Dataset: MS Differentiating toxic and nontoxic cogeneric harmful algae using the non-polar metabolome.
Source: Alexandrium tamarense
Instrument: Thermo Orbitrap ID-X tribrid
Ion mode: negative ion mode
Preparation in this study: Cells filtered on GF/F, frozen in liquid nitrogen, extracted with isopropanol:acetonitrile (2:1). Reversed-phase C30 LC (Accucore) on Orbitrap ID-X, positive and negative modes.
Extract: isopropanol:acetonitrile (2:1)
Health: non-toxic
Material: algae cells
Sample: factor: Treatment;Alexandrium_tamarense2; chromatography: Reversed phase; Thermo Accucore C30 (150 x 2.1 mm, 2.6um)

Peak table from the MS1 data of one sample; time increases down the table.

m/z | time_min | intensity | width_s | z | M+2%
774.529 | 4.62 | 3.6e5 | 6 | 1 | -
830.564 | 4.62 | 2.5e5 | 4 | 1 | -
1132.627 | 4.62 | 2.2e5 | 5 | 1 | 28
650.536 | 4.62 | 1.5e5 | 3 | 1 | -
816.540 | 4.62 | 1.4e5 | 6 | - | -
909.517 | 4.62 | 1.4e5 | 6 | - | -
879.578 | 4.62 | 1.1e5 | 4 | 1 | -
727.496 | 4.63 | 5.3e5 | 6 | 1 | 11
742.563 | 4.63 | 5.1e5 | 5 | 1 | 13
842.555 | 4.63 | 3.1e5 | 5 | 1 | -
783.520 | 4.63 | 1.5e5 | 4 | 1 | -
759.521 | 4.64 | 3.2e5 | 4 | 1 | -
844.571 | 4.64 | 2.8e5 | 6 | 1 | -
726.500 | 4.64 | 1.4e5 | 4 | - | -
637.552 | 4.64 | 1.2e5 | 4 | 1 | -
824.553 | 4.65 | 5.3e5 | 4 | 1 | 17
873.498 | 4.65 | 2.4e5 | 4 | 1 | -
405.017 | 4.65 | 1.7e5 | 10 | - | -
901.566 | 4.65 | 1.5e5 | 4 | 1 | -
827.528 | 4.65 | 1.4e5 | 4 | - | -
703.496 | 4.66 | 5.0e5 | 4 | 1 | -
749.492 | 4.66 | 2.2e5 | 4 | 1 | 23
1135.350 | 4.66 | 1.8e5 | 4 | - | -
823.550 | 4.66 | 1.3e5 | 4 | - | -
802.531 | 4.67 | 2.0e5 | 3 | - | -
780.509 | 4.68 | 4.7e5 | 4 | 1 | 18
656.502 | 4.68 | 1.6e5 | 4 | 1 | 44
1311.081 | 4.69 | 2.8e5 | 4 | 1 | 43
734.519 | 4.69 | 2.6e5 | 4 | 1 | -
1657.166 | 4.69 | 1.4e5 | 3 | - | -
743.532 | 4.69 | 1.1e5 | 7 | - | -
683.521 | 4.69 | 1.0e5 | 6 | - | -
1252.044 | 4.70 | 5.0e5 | 4 | 1 | 34
844.595 | 4.70 | 3.5e5 | 3 | 1 | -
760.504 | 4.70 | 3.2e5 | 4 | 1 | -
1337.097 | 4.70 | 2.2e5 | 4 | 1 | -
843.672 | 4.70 | 2.2e5 | 8 | 1 | -
670.508 | 4.70 | 1.9e5 | 6 | - | -
689.584 | 4.70 | 1.6e5 | 5 | 1 | -
703.527 | 4.70 | 1.4e5 | 4 | 1 | -
745.537 | 4.70 | 1.2e5 | 4 | 1 | -
1242.015 | 4.70 | 1.2e5 | 3 | 1 | -
668.440 | 4.70 | 1.1e5 | 6 | - | -
751.693 | 4.71 | 3.8e5 | 6 | 1 | -
1214.025 | 4.71 | 2.4e5 | 4 | 1 | 37
566.478 | 4.71 | 2.1e5 | 4 | 1 | -
663.568 | 4.71 | 1.8e5 | 8 | 1 | -
677.515 | 4.71 | 1.6e5 | 5 | - | -
1110.965 | 4.71 | 1.4e5 | 3 | 1 | -
674.517 | 4.71 | 5.1e5 | 5 | 1 | 23
1074.621 | 4.71 | 2.7e5 | 6 | 1 | 25
704.547 | 4.71 | 2.6e5 | 4 | 1 | -
800.545 | 4.71 | 2.0e5 | 3 | 1 | -
1123.879 | 4.71 | 1.6e5 | 3 | 1 | -
669.436 | 4.72 | 4.6e5 | 5 | 1 | -
1097.879 | 4.72 | 4.5e5 | 3 | 1 | 26
1365.058 | 4.72 | 2.1e5 | 3 | 1 | 30
1096.883 | 4.72 | 1.5e5 | 3 | - | -
682.518 | 4.72 | 1.5e5 | 3 | - | -
673.521 | 4.72 | 1.2e5 | 5 | - | -
871.610 | 4.72 | 1.2e5 | 6 | - | -
283.001 | 4.72 | 1.0e5 | 16 | - | -
754.563 | 4.73 | 1.6e5 | 6 | 1 | -
806.525 | 4.73 | 1.3e5 | 5 | 1 | -
960.916 | 4.73 | 1.2e5 | 4 | - | -
829.522 | 4.74 | 3.4e5 | 5 | - | -
937.611 | 4.74 | 1.6e5 | 4 | - | -
515.463 | 4.74 | 1.2e5 | 3 | - | -
609.451 | 4.74 | 1.0e5 | 5 | - | -
1186.046 | 4.74 | 9.9e4 | 3 | 1 | -
646.472 | 4.75 | 4.6e5 | 5 | 1 | -
897.509 | 4.75 | 1.0e5 | 3 | - | -
1249.942 | 4.76 | 1.8e5 | 7 | 1 | -
1173.911 | 4.76 | 1.3e5 | 3 | 1 | -
507.443 | 4.76 | 1.2e5 | 7 | - | -
939.911 | 4.76 | 1.1e5 | 4 | - | -
865.689 | 4.76 | 1.1e5 | 4 | - | -
745.599 | 4.76 | 1.0e5 | 4 | - | -
745.647 | 4.76 | 9.8e4 | 5 | - | -
565.456 | 4.77 | 3.8e5 | 5 | 1 | -
830.525 | 4.77 | 1.3e5 | 5 | - | -
684.524 | 4.78 | 5.6e5 | 8 | 1 | -
924.658 | 4.78 | 5.3e5 | 5 | 1 | 25
514.460 | 4.78 | 2.3e5 | 8 | - | -
789.529 | 4.78 | 1.2e5 | 7 | 1 | -
168.836 | 4.78 | 1.1e5 | 6 | - | -
855.537 | 4.79 | 6.2e5 | 6 | 1 | 11
686.477 | 4.79 | 2.9e5 | 5 | 1 | 22
867.545 | 4.79 | 2.0e5 | 6 | 1 | -
649.614 | 4.79 | 1.4e5 | 8 | - | -
1240.020 | 4.79 | 1.2e5 | 3 | 1 | -
173.436 | 4.79 | 1.2e5 | 6 | - | -
821.500 | 4.79 | 1.1e5 | 5 | - | -
814.560 | 4.79 | 1.0e5 | 7 | - | -
752.516 | 4.80 | 4.6e5 | 6 | - | -
627.465 | 4.80 | 3.9e5 | 5 | 1 | -
654.531 | 4.80 | 3.4e5 | 5 | 1 | -
963.627 | 4.80 | 2.7e5 | 4 | 1 | -
823.482 | 4.80 | 2.3e5 | 6 | 1 | -
853.620 | 4.80 | 2.1e5 | 4 | 1 | -
